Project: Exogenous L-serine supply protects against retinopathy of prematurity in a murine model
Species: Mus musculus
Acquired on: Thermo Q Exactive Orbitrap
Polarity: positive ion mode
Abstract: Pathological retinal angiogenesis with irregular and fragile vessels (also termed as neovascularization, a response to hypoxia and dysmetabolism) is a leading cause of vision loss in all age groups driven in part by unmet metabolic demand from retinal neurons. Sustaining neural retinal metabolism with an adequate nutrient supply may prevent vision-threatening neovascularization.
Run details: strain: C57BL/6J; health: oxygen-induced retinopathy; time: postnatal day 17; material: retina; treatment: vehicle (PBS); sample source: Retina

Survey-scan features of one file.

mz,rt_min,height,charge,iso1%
88.0509,9.65,5.6e4,-,-
160.1803,9.65,5.4e4,-,-
247.1279,9.67,1.4e5,-,-
239.0004,9.67,8.9e4,-,-
258.0634,9.67,8.0e4,-,-
189.0726,9.67,7.2e4,-,-
179.0041,9.67,4.4e4,-,-
683.9981,9.67,2.8e4,-,-
105.9536,9.69,6.8e4,-,-
139.0176,9.69,6.8e4,-,-
114.0664,9.69,3.0e4,-,-
183.0429,9.72,1.8e5,-,-
72.0922,9.72,8.2e4,-,-
158.1534,9.72,6.6e4,-,-
224.1120,9.72,5.3e4,-,-
250.9869,9.72,4.5e4,-,-
138.1428,9.72,3.9e4,-,-
181.0635,9.72,3.5e4,-,-
137.6045,9.72,3.0e4,-,-
419.3147,9.72,3.0e4,-,-
128.1069,9.72,2.9e4,-,-
235.0600,9.72,2.8e4,-,-
236.9155,9.72,2.5e4,-,-
99.0556,9.72,2.4e4,-,-
72.0700,9.75,1.1e5,-,-
126.0218,9.75,7.6e4,-,-
205.0244,9.75,7.0e4,-,-
227.0063,9.75,5.9e4,-,-
93.0572,9.75,5.2e4,-,-
280.0450,9.75,4.2e4,-,-
111.0555,9.75,3.1e4,-,-
96.0811,9.75,3.0e4,-,-
171.1374,9.75,3.0e4,-,-
252.1082,9.75,2.7e4,-,-
139.0517,9.77,1.9e5,-,-
133.0759,9.77,5.9e4,-,-
219.0466,9.77,5.3e4,-,-
170.0958,9.77,4.3e4,-,-
92.0496,9.77,4.0e4,-,-
145.0131,9.77,3.8e4,-,-
